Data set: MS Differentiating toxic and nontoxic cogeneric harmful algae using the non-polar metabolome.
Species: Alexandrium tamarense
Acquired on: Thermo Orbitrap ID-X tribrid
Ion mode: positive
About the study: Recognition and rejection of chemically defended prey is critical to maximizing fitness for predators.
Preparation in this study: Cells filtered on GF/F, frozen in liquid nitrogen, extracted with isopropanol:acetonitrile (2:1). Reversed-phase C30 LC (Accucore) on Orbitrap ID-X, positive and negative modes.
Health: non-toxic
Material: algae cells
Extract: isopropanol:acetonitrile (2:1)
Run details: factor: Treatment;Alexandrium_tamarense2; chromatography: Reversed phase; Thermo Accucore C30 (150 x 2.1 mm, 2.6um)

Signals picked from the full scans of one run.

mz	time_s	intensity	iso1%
905.757	517	8.3e5	61
926.818	517	7.0e5	72
1224.990	517	6.5e5	93
1198.974	517	6.0e5	94
976.832	518	4.4e6	79
862.786	519	1.8e6	-
1001.836	519	8.9e5	-
872.771	519	6.2e5	72
1707.530	519	1.1e6	40
173.449	519	6.2e5	-
968.901	520	3.5e6	71
994.916	520	3.0e6	80
955.772	520	2.3e6	79
915.778	520	1.7e6	63
1741.559	520	1.6e6	132
970.880	520	1.5e6	79
984.895	520	1.3e6	64
938.854	520	7.8e5	62
1044.896	520	6.5e5	81
686.645	520	6.3e5	-
589.483	520	6.0e5	-
1020.896	520	4.9e6	75
1034.911	520	3.1e6	86
1731.539	520	2.2e6	105
1858.589	520	1.8e6	58
1807.569	520	1.7e6	115
1078.895	520	1.4e6	79
863.790	520	1.4e6	20
930.849	520	1.2e6	76
1040.886	520	1.0e6	-
1817.590	520	1.0e6	127
1767.575	520	1.0e6	131
1791.575	520	9.1e5	144
1755.539	520	7.7e5	141
907.852	520	7.6e5	-
800.750	520	7.5e5	49
1067.904	520	6.0e5	-
836.771	521	4.0e6	60
1781.554	521	3.7e6	113
902.818	521	2.4e6	-
889.762	521	1.6e6	63
1857.585	521	9.4e5	-
978.849	521	7.7e5	-
173.448	521	7.5e5	-
1831.569	521	1.5e6	142
980.864	521	1.1e6	59
1786.509	521	9.3e5	121
1041.889	522	8.4e5	-
945.731	522	6.7e5	39
1121.942	522	5.9e5	-
953.837	522	1.3e6	50
754.729	523	1.2e6	59
810.755	523	7.8e5	-
820.812	523	7.1e5	79
1072.927	525	3.4e6	78
1007.804	525	3.2e6	76
1086.942	525	2.1e6	82
1028.864	525	1.3e6	73
926.854	525	6.4e5	61
888.802	525	6.1e5	63
907.917	525	5.8e5	-
856.776	525	5.2e6	64
808.776	525	2.2e6	55
981.788	525	2.0e6	77
479.392	525	1.9e6	18
1123.888	525	1.6e6	79
1030.880	525	1.1e6	53
861.731	525	7.0e5	65
1203.026	525	6.4e5	86
1046.911	526	2.2e6	69
1060.927	526	1.7e6	78
1189.011	526	8.9e5	101
493.408	526	8.7e5	-
1070.932	526	9.1e5	84
1026.849	527	2.0e6	86
806.760	527	1.2e6	54
1215.026	527	8.2e5	89
1144.948	527	5.2e6	85
1416.159	527	1.1e6	117
413.266	527	8.4e5	32
980.901	527	7.6e5	-
1194.964	528	2.7e6	89
369.352	528	2.6e6	35
1042.901	528	2.2e6	66
860.807	528	1.7e6	55
1149.903	528	1.2e6	87
1220.979	528	1.1e6	76
719.574	528	9.4e5	57
915.778	528	6.4e5	-
1253.042	528	6.1e5	76
1000.833	528	3.5e6	76
492.405	528	2.5e6	-
1173.903	528	1.2e6	92
952.833	528	1.1e6	67
1239.026	528	7.2e5	100
1099.888	528	6.1e5	69
996.896	529	7.7e5	69
931.773	529	5.9e5	66
905.757	530	8.5e5	81
970.880	530	1.4e6	82
984.896	530	1.1e6	63
1573.387	530	8.1e5	116
1096.939	531	6.7e5	-
904.833	531	3.9e6	66
1759.569	531	9.4e5	124
949.745	531	8.5e5	35
1714.509	532	2.9e6	107
1740.524	532	2.5e6	82
932.864	532	2.0e6	72
908.807	532	1.7e6	67
173.448	532	9.0e5	-
1734.557	532	8.1e5	-
1688.494	532	2.2e6	133
1741.559	532	1.2e6	125
1241.063	532	6.0e5	-
929.828	532	5.9e5	-
577.519	533	2.5e6	43
966.885	533	1.2e6	67
779.769	533	9.5e5	-
902.854	533	9.0e5	63
173.449	533	8.5e5	-
891.812	533	8.0e5	75
1242.067	533	7.8e5	-
918.849	533	7.4e5	68
917.828	533	6.6e5	-
952.869	533	1.9e6	63
1715.544	533	1.4e6	112
892.833	533	1.1e6	65
551.503	533	1.1e6	48
1665.528	533	9.0e5	111
923.729	533	6.9e5	63
913.841	533	6.8e5	-
1662.478	534	8.8e5	116
849.847	534	7.8e5	-
880.824	534	7.1e5	36
916.870	534	5.9e5	-
1657.523	535	3.5e6	135
962.854	535	3.1e6	81
1769.590	535	1.1e6	115
1795.606	535	8.8e5	97
887.746	535	8.7e5	69
908.864	535	3.9e6	57
1006.916	535	2.3e6	62
829.726	535	2.0e6	77
956.900	535	1.8e6	85
778.765	535	1.3e6	-
1069.920	535	1.2e6	-
1096.947	535	1.2e6	101
1719.574	535	6.9e5	138
862.859	535	6.8e5	62
1026.849	536	1.7e6	77
1020.932	536	1.4e6	69
970.916	536	1.1e6	83
891.778	536	7.9e5	58
954.847	536	7.3e5	57
1497.355	536	6.6e5	96
941.793	536	1.1e6	76
664.603	536	1.0e6	45
1311.172	537	1.2e6	90
848.844	537	9.9e5	-
972.896	537	8.4e5	75
1002.849	537	4.2e6	75
910.822	537	1.8e6	72
1068.917	537	1.7e6	-
1191.026	537	1.3e6	89
1205.042	537	1.0e6	100
1125.903	538	2.4e6	82
1199.993	538	8.6e5	43
978.864	538	1.3e6	84
830.796	538	9.0e5	69
931.773	538	6.7e5	67
996.895	538	6.6e5	60
1249.010	538	6.1e5	119
1175.919	539	2.7e6	93
1241.042	539	1.3e6	94
1255.057	539	1.1e6	89
804.781	540	3.5e6	56
874.859	540	2.2e6	61
888.874	540	1.5e6	64
809.736	540	8.1e5	54
742.650	541	9.0e5	49
413.266	542	1.2e6	24
1267.057	542	9.5e5	89
1217.042	542	9.5e5	84
1161.882	542	7.9e5	79
1231.057	542	7.8e5	80
1281.073	542	6.8e5	98
1151.919	542	1.9e6	76
1201.934	543	2.0e6	90
884.807	543	1.4e6	69
1099.888	543	9.6e5	81
938.854	543	1.1e6	55
1165.010	543	5.8e5	85
1094.932	544	3.4e6	83
1028.864	545	5.1e6	79
928.833	545	5.0e6	58
1048.927	545	2.5e6	79
983.804	545	2.2e6	77
864.802	545	1.9e6	58
1062.943	545	1.7e6	87
